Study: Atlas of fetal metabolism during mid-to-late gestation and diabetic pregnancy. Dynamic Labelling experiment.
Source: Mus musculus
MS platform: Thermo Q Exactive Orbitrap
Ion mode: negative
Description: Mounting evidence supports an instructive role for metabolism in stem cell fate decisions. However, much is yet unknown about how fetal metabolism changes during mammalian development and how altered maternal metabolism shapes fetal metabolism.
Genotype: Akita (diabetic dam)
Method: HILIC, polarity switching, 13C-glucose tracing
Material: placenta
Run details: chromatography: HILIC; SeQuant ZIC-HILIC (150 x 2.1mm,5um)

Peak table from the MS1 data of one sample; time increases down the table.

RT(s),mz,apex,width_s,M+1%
40,325.1543,5.3e3,34,-
40,337.8789,5.0e3,24,-
44,352.8603,8.4e4,58,-
44,180.9246,7.2e4,58,-
44,392.8528,6.5e4,54,-
44,246.0559,5.7e4,61,-
44,92.9264,2.8e4,44,-
44,295.8893,2.5e4,58,-
44,182.9217,2.5e4,58,-
44,248.0528,2.2e4,61,-
44,564.7877,1.5e4,55,-
44,238.8834,1.2e4,41,-
44,344.8473,1.0e4,31,-
44,119.9453,1.0e4,48,-
44,604.7801,8.3e3,48,-
44,500.8133,8.0e3,51,-
44,76.9574,7.9e3,34,-
44,581.8953,6.5e3,38,-
47,458.8242,4.0e4,62,-
47,288.8862,3.2e4,58,-
47,354.8572,2.7e4,58,-
47,196.0635,2.4e4,61,-
47,118.9501,2.2e4,58,-
47,83.9607,1.9e4,55,-
47,369.9677,1.5e4,58,-
47,435.9391,1.3e4,55,-
47,220.9171,1.3e4,54,-
47,417.1779,1.2e4,61,-
47,226.0085,8.3e3,41,-
47,410.8185,8.1e3,34,-
51,232.9232,8.5e3,47,-
51,160.9679,6.9e3,57,-
51,125.8986,6.9e3,68,-
54,99.9556,7.3e3,41,-
54,368.8341,7.2e3,41,-
54,297.0455,5.7e3,57,-
57,302.8631,8.7e3,48,-
57,408.8264,7.0e3,41,-
57,191.9220,6.6e3,31,-
57,187.9538,6.2e3,33,-
57,182.9704,5.5e3,61,-
61,251.1639,5.8e3,40,-
61,187.1324,5.7e3,37,-
64,139.0748,6.4e3,47,-
64,225.0753,5.5e3,40,-
64,140.9845,5.5e3,37,-
64,154.0606,5.4e3,33,-
67,207.9518,5.3e3,27,-
71,189.0757,8.6e3,68,-
71,253.9048,6.8e3,30,-
71,122.0231,6.6e3,30,-
71,666.7726,6.4e3,30,-
71,138.0656,6.1e3,20,-
71,97.0279,5.4e3,23,-
71,341.1773,5.2e3,20,-
71,138.9859,4.9e3,23,-
74,167.0520,1.7e4,16,-
74,331.8918,8.0e3,20,-
74,278.9268,6.3e3,27,-
74,121.0391,6.3e3,40,-
74,640.7758,6.1e3,30,-
74,381.0250,5.9e3,51,-
74,243.0860,5.8e3,16,-
74,256.9255,5.6e3,23,-
74,446.8339,5.5e3,16,-
74,88.0469,5.4e3,44,-
74,183.1374,5.3e3,17,-
74,208.0411,5.1e3,27,-
74,151.0496,4.6e3,20,-
77,532.9373,7.7e3,23,-
77,193.0490,6.3e3,47,-
77,124.0057,6.2e3,44,-
77,277.1430,6.1e3,23,-
77,109.9843,6.0e3,23,-
77,219.9384,5.7e3,23,-
77,109.0279,5.4e3,23,-
77,182.9710,5.3e3,20,-
77,103.0021,5.2e3,16,-
77,488.8300,5.1e3,23,-
77,605.8824,5.1e3,13,-
81,330.1697,6.9e3,40,-
81,120.0438,6.7e3,33,-
81,241.1431,6.2e3,54,-
81,420.1675,6.0e3,47,-
84,218.0895,8.6e3,23,-
84,291.9097,6.0e3,27,-
84,108.0439,5.8e3,44,-
84,123.0183,5.7e3,16,-
84,494.8366,5.7e3,23,-
84,342.1330,5.2e3,30,-
84,352.0017,4.8e3,23,-
87,320.8938,1.1e4,47,-
87,197.9563,8.6e3,58,-
94,255.0867,1.3e5,10,-
94,819.5142,1.2e5,16,-
94,812.5383,1.2e5,13,-
94,473.2799,9.5e4,10,-
94,220.9347,2.8e4,50,-
97,339.2267,1.5e5,12,-
97,241.1795,1.1e5,20,-
101,197.1532,1.3e5,18,-
101,772.5251,1.2e5,10,63
101,774.5389,1.1e5,18,54
101,742.5355,1.0e5,21,-
101,750.5405,1.0e5,15,-
101,249.1480,9.0e4,19,-
101,213.1480,8.3e4,22,-
104,890.5508,1.8e5,12,45
104,311.1402,1.2e5,16,-
104,169.1218,8.7e4,34,-
104,864.5349,7.9e4,12,-
104,199.1323,6.2e4,24,-
104,850.5559,3.4e4,21,-
107,355.1660,1.8e5,15,-
107,572.4788,1.8e5,12,-
107,210.1484,1.4e5,15,-
107,892.5658,1.4e5,15,47
107,826.5571,1.3e5,15,60
107,298.2735,1.1e5,18,-
107,386.1803,1.0e5,21,-
107,363.2158,9.8e4,9,-
107,200.1276,9.5e4,18,-
107,852.5717,7.9e4,18,-
107,90.9517,6.8e4,15,-
107,926.5342,5.6e4,15,-
107,169.0853,4.0e4,37,-
107,96.7330,3.7e4,18,-
109,148.9509,1.7e5,12,-
109,816.5350,1.6e5,18,46
109,145.0489,1.2e5,18,-
109,431.1325,1.1e5,15,-
109,156.1013,1.1e5,25,-
109,283.1900,1.1e5,18,-
109,119.0486,9.1e4,18,-
109,415.1376,7.4e4,18,-
109,141.0904,7.2e4,15,-
109,671.4628,5.8e4,15,-
109,173.1167,4.3e4,15,-
112,171.1010,1.3e5,34,-
112,405.2623,9.0e4,12,-
112,127.0748,6.0e4,34,-
112,196.1328,5.5e4,22,-
112,241.1431,2.8e4,21,-
116,419.2547,1.2e5,18,-
116,155.0696,8.9e4,9,-
116,151.0384,7.1e4,34,-
116,183.1011,6.7e4,21,-
116,140.0700,6.7e4,44,-
116,184.1327,6.6e4,15,-
116,642.4827,5.1e4,25,-
116,199.0961,4.6e4,16,-
118,149.0591,1.1e5,19,-
118,99.0436,8.1e4,25,-
118,157.0853,7.3e4,22,-
118,381.2021,6.8e4,16,-
118,96.9680,3.7e4,19,-
118,93.0161,3.5e4,83,-
122,93.0329,1.4e5,16,-
122,150.0544,8.1e4,16,-
122,170.0806,7.4e4,19,-
122,137.0227,7.0e4,10,-
122,146.0806,5.8e4,16,-
122,271.2267,4.9e4,16,-
122,199.0597,4.3e4,16,-
122,120.0438,4.1e4,10,-
122,201.0754,4.0e4,28,-
125,185.1167,1.5e5,13,-
125,243.1337,1.2e5,13,-
125,152.0700,1.1e5,13,-
125,74.0232,9.5e4,13,-
125,171.9587,8.5e4,80,-
125,143.0697,7.7e4,34,-
125,347.2209,7.1e4,16,-
125,143.0333,5.9e4,16,-
125,451.0875,5.8e4,13,-
125,159.0646,5.6e4,19,-
125,187.0961,4.9e4,47,-
125,125.0955,4.5e4,44,-
125,226.1071,4.4e4,10,-
125,159.1009,4.3e4,10,-
125,101.0228,3.7e4,80,-
125,127.0384,3.7e4,10,-
125,96.9867,3.5e4,80,-
125,111.0436,3.4e4,10,-
125,183.9660,3.4e4,83,-
125,147.0645,3.2e4,26,-
125,152.0337,2.9e4,56,-
125,141.9221,2.4e4,83,-
125,215.0543,2.0e4,26,-
128,206.9484,1.5e5,83,-
128,138.0544,1.1e5,47,-
128,440.8581,9.6e4,67,-
128,277.9233,9.5e4,86,-
128,268.9231,6.2e4,100,-
128,283.0810,5.9e4,50,-
128,343.8946,4.9e4,77,-
128,506.8292,4.1e4,80,-
128,612.7933,3.7e4,37,-
128,99.9242,2.9e4,83,-
128,166.0450,2.8e4,26,-
128,546.8220,2.7e4,27,-
131,170.9952,1.8e5,89,-
131,246.8966,8.6e4,30,-
131,231.0760,7.7e4,33,13
131,312.0097,7.3e4,126,-
131,312.9128,7.2e4,77,-
131,377.9809,6.3e4,106,-
131,286.8891,5.9e4,30,-
131,246.0559,5.2e4,26,-
131,352.8602,4.9e4,26,-
131,180.9246,4.4e4,30,-
131,392.8528,3.9e4,23,-
131,253.1292,3.8e4,30,-
131,168.0565,2.1e4,80,-
131,188.0701,2.0e4,23,-
131,118.0493,1.9e4,60,-
131,178.0527,1.6e4,70,-
131,354.8572,1.4e4,20,-
131,74.9604,1.4e4,13,-
131,118.9501,1.4e4,23,-
135,139.0748,1.1e5,20,-
135,109.0279,2.4e4,26,-
135,369.9679,1.6e4,20,-
135,417.1777,1.5e4,27,-
135,329.9756,1.4e4,20,-
135,295.8892,1.3e4,20,-
135,92.9265,1.3e4,13,-
135,652.7860,1.1e4,16,-
135,125.0228,1.0e4,13,-
138,210.0063,1.3e5,27,-
138,217.0162,5.4e4,13,-
138,132.9218,3.9e4,158,-
138,74.9892,3.2e4,26,-
138,221.0803,1.1e4,60,-
138,434.8529,1.0e4,44,-
141,194.0113,1.7e5,27,7
141,417.9733,5.0e4,103,-
141,177.0211,4.6e4,33,-
141,166.0455,2.6e4,67,-
141,197.0214,2.2e4,27,-
141,118.0394,2.0e4,73,-
141,94.9759,1.4e4,60,-
141,332.0574,1.3e4,14,-
141,92.0238,1.2e4,27,-
145,202.0494,6.0e4,17,-
145,132.8662,4.0e4,17,-
145,199.1074,1.0e4,16,-
145,158.0443,9.2e3,41,-
148,123.9004,1.1e5,17,-
148,116.9329,9.1e4,17,-
148,130.9296,5.2e4,14,-
148,125.8986,3.9e4,17,-
148,127.0496,2.4e4,67,-
148,132.9277,2.4e4,14,-
148,134.8634,2.0e4,14,-
148,158.1250,1.7e4,70,-
148,144.1094,1.4e4,70,-
148,255.0965,1.4e4,48,-
148,210.0427,1.3e4,20,-
148,383.8872,1.1e4,40,-
151,190.0493,2.7e4,48,-
151,166.0469,2.0e4,20,-
151,286.9238,1.6e4,70,-
151,108.0439,9.1e3,51,-
151,277.0582,8.7e3,14,-
155,237.9308,5.6e4,106,-
155,241.0816,2.7e4,27,-
155,198.0393,1.8e4,38,-
155,361.0022,1.3e4,64,-
155,337.2004,1.2e4,33,-
158,133.9901,5.0e4,21,-
158,189.9411,7.2e3,24,-
162,203.0005,5.5e4,14,-
162,227.9957,3.5e4,17,-
162,226.0470,2.7e4,27,-
162,158.0595,1.8e4,20,-
162,233.0111,1.6e4,17,-
162,294.1776,1.4e4,67,-
162,149.0340,1.1e4,14,-
162,133.0643,9.5e3,51,-
162,305.2141,8.4e3,34,-
165,220.9347,3.4e4,119,-
165,134.9714,1.8e4,80,-
165,120.9949,1.6e4,67,-
165,109.9404,1.1e4,57,-
165,248.0787,1.1e4,54,-
165,103.0419,9.9e3,17,-
165,426.8575,9.3e3,57,-
165,172.1406,8.2e3,44,-
165,156.9508,8.1e3,34,-
168,151.0496,1.6e5,24,8
168,125.0340,1.4e5,34,7
168,260.9276,1.8e4,70,-
168,282.9093,1.7e4,67,-
168,136.9898,1.3e4,57,-
168,83.0123,8.7e3,21,-
168,235.1800,8.5e3,31,-
168,155.9453,7.8e3,17,-
172,154.9969,8.3e4,17,-
172,179.0334,2.5e4,17,-
172,122.0231,1.4e4,60,-
172,100.0388,1.3e4,64,-
172,348.8806,1.2e4,64,-
172,205.0636,1.1e4,54,-
172,240.1419,1.0e4,60,-
172,186.0392,1.0e4,17,-
175,155.0445,1.1e5,44,-
175,132.0108,8.3e4,34,-
175,154.9457,7.8e4,83,-
175,113.0340,6.5e4,20,-
175,252.0864,5.1e4,51,-
175,163.0700,4.9e4,47,-
175,208.0270,3.2e4,24,-
175,211.0143,2.7e4,41,-
175,137.0340,2.7e4,77,-
175,111.0548,1.7e4,47,-
175,144.0285,1.6e4,40,-
175,232.9963,1.3e4,37,-
175,222.0756,1.2e4,41,-
175,225.0868,1.1e4,51,-
175,325.1058,1.1e4,51,-
175,124.0500,1.1e4,34,-
175,185.9629,1.0e4,60,-
175,136.0056,9.6e3,14,-
179,172.9562,1.0e5,106,-
179,180.0320,5.9e4,47,-
179,177.0388,3.2e4,20,-
179,143.0446,2.4e4,44,-
179,134.0343,2.1e4,67,-
179,180.0399,2.0e4,34,-
179,82.0283,1.9e4,67,-
179,235.0744,1.7e4,30,-
179,188.0548,1.6e4,60,-
179,250.0352,1.5e4,67,-
179,82.0395,1.3e4,27,-
179,146.9858,1.2e4,60,-
179,202.0707,1.2e4,67,-
179,139.0496,1.0e4,27,-
179,158.1170,1.0e4,27,-
179,377.1404,9.9e3,40,-
179,195.0316,9.7e3,20,-
179,165.0541,9.1e3,31,-
179,152.0449,8.9e3,16,-
179,171.0758,7.4e3,14,-
182,88.0388,8.7e4,44,-
182,129.0176,6.9e4,27,13
182,240.0838,5.5e4,61,-
182,262.0659,2.1e4,57,-
182,281.0878,2.0e4,27,-
182,284.0876,1.5e4,16,-
182,135.0281,1.3e4,20,-
182,332.1429,9.8e3,23,-
182,185.0916,9.1e3,23,-
182,368.0296,9.0e3,20,-
182,360.0697,9.0e3,16,-
182,139.9365,8.1e3,47,-
185,227.0656,3.9e4,20,-
185,133.0488,3.2e4,37,-
185,174.1030,1.1e4,34,-
185,185.0552,1.1e4,23,-
189,117.0177,1.0e5,26,-
189,189.0024,5.4e4,26,-
189,263.0427,2.8e4,16,-
189,174.0544,2.7e4,16,-
189,99.0070,2.6e4,23,-
189,168.0801,2.0e4,70,-
189,114.9565,1.3e4,70,-
189,107.0518,1.2e4,13,-
192,238.0858,6.4e4,30,19
192,193.0806,5.7e4,43,-
192,448.3622,5.0e4,39,-
192,255.0873,2.4e4,30,-
192,194.0960,2.2e4,20,-
192,126.9033,1.8e4,70,-
192,182.9216,1.2e4,13,-
192,204.0863,9.1e3,27,-
192,264.1593,9.0e3,61,-
195,203.1022,8.1e4,60,-
195,149.0452,5.9e4,26,-
195,187.9983,3.7e4,29,-
195,114.0181,2.5e4,70,-
195,320.8938,2.2e4,64,-
195,216.0864,2.0e4,37,-
195,310.1143,1.8e4,16,-
195,150.0656,1.7e4,70,-
195,192.0772,1.4e4,30,-
195,243.0794,1.4e4,51,-
199,135.0434,1.0e5,23,-
199,105.0452,1.0e5,32,-
199,163.0383,7.7e4,26,-
199,286.8889,4.6e4,46,-
199,151.0108,4.0e4,16,-
199,203.0309,3.9e4,23,-
199,191.0738,3.4e4,40,-
199,164.9533,3.1e4,86,-
199,251.0774,3.0e4,13,-
202,352.8602,3.6e4,42,-
205,222.0286,6.8e4,36,-
205,104.0418,6.0e4,83,-
205,302.0645,5.7e4,30,-
